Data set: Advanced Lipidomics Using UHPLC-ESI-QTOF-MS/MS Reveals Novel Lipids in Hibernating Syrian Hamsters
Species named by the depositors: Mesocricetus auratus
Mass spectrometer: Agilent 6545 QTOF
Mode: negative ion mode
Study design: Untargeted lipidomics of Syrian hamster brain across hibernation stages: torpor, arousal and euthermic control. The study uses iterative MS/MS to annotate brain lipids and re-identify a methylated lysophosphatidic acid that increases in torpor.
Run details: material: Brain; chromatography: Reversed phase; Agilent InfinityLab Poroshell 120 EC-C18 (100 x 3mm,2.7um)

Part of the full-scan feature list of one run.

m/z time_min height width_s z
859.663 12.06 6.9e3 3 -
698.586 12.06 6.5e3 4 -
696.610 12.06 6.3e3 4 1
669.577 12.06 5.5e3 4 1
796.665 12.06 4.0e3 4 1
850.655 12.08 2.3e4 4 1
706.635 12.08 9.6e3 4 1
956.705 12.08 7.5e3 5 1
651.604 12.08 7.2e3 5 1
814.679 12.10 1.0e5 4 1
874.701 12.10 2.8e4 4 1
852.692 12.10 2.8e4 4 1
877.673 12.10 2.2e4 4 1
451.451 12.10 1.3e4 5 1
705.568 12.10 6.4e3 5 -
912.713 12.10 5.8e3 5 1
915.689 12.10 4.7e3 7 1
731.583 12.10 4.4e3 3 1
718.634 12.10 3.8e3 3 -
928.669 12.10 3.8e3 4 -
826.679 12.11 6.2e5 4 1
886.699 12.11 1.4e5 4 1
889.675 12.11 1.3e5 4 1
862.655 12.11 9.6e4 4 1
756.591 12.11 9.5e4 5 1
968.702 12.11 4.2e4 4 1
940.670 12.11 2.1e4 4 1
838.594 12.11 1.7e4 5 1
908.680 12.11 1.6e4 4 1
782.606 12.11 1.6e4 5 1
1050.704 12.11 1.1e4 4 1
986.659 12.11 8.1e3 4 -
958.628 12.11 6.4e3 4 -
990.682 12.11 6.2e3 4 1
1072.685 12.11 5.6e3 5 1
920.596 12.11 5.6e3 5 1
637.540 12.11 5.0e3 5 1
395.389 12.13 5.0e3 29 -
381.373 12.13 5.0e3 23 -
663.556 12.13 4.6e3 5 1
277.184 12.13 4.3e3 296 1
655.552 12.15 3.2e4 4 -
775.612 12.15 1.8e4 105 -
858.702 12.15 8.3e3 3 1
291.199 12.15 3.7e3 161 1
681.568 12.17 1.4e5 4 -
59.014 12.17 1.2e4 12 -
657.523 12.17 8.5e3 4 1
708.588 12.17 5.1e3 6 -
896.719 12.17 4.1e3 4 1
706.637 12.18 1.1e6 5 1
870.704 12.18 8.0e4 4 1
646.614 12.18 2.9e4 4 1
684.592 12.18 2.6e4 4 1
810.682 12.18 1.7e4 4 1
846.658 12.18 1.6e4 4 1
873.680 12.18 1.4e4 4 -
952.707 12.18 8.8e3 4 1
730.645 12.18 5.4e3 4 1
638.608 12.18 4.6e3 4 1
709.612 12.20 1.4e5 5 1
680.620 12.20 7.1e4 4 -
760.607 12.20 4.2e4 5 1
806.596 12.20 6.9e3 4 1
828.694 12.22 1.7e5 5 1
888.715 12.22 4.4e4 4 1
864.670 12.22 4.3e4 5 1
970.717 12.22 1.6e4 3 1
910.696 12.22 5.6e3 4 1
1052.719 12.22 5.4e3 5 1
1074.700 12.22 3.7e3 7 -
891.689 12.23 3.2e4 4 1
831.657 12.23 1.9e4 4 1
840.692 12.23 1.5e4 4 1
857.672 12.23 9.2e3 4 1
942.684 12.23 5.4e3 5 1
834.632 12.23 5.0e3 3 1
1028.768 12.25 7.0e3 3 1
872.720 12.29 5.3e4 4 -
875.695 12.29 1.6e4 4 -
848.675 12.29 1.6e4 4 1
812.698 12.29 1.0e4 4 1
465.467 12.29 9.1e3 5 1
954.723 12.29 4.0e3 3 -
964.772 12.29 3.9e3 4 1
708.652 12.30 7.7e4 4 1
711.626 12.30 1.2e4 4 1
682.635 12.30 1.1e4 5 1
684.607 12.30 6.0e3 3 1
762.622 12.30 4.9e3 4 1
720.651 12.32 2.1e4 4 1
1004.768 12.32 5.8e3 4 1
723.626 12.32 5.2e3 3 -
694.635 12.34 3.1e4 4 1
697.610 12.34 6.2e3 4 1
726.660 12.34 5.7e3 4 -
724.643 12.34 3.9e3 7 1
664.624 12.34 3.8e3 4 1
854.708 12.36 4.6e3 6 1
784.622 12.38 1.3e4 5 1
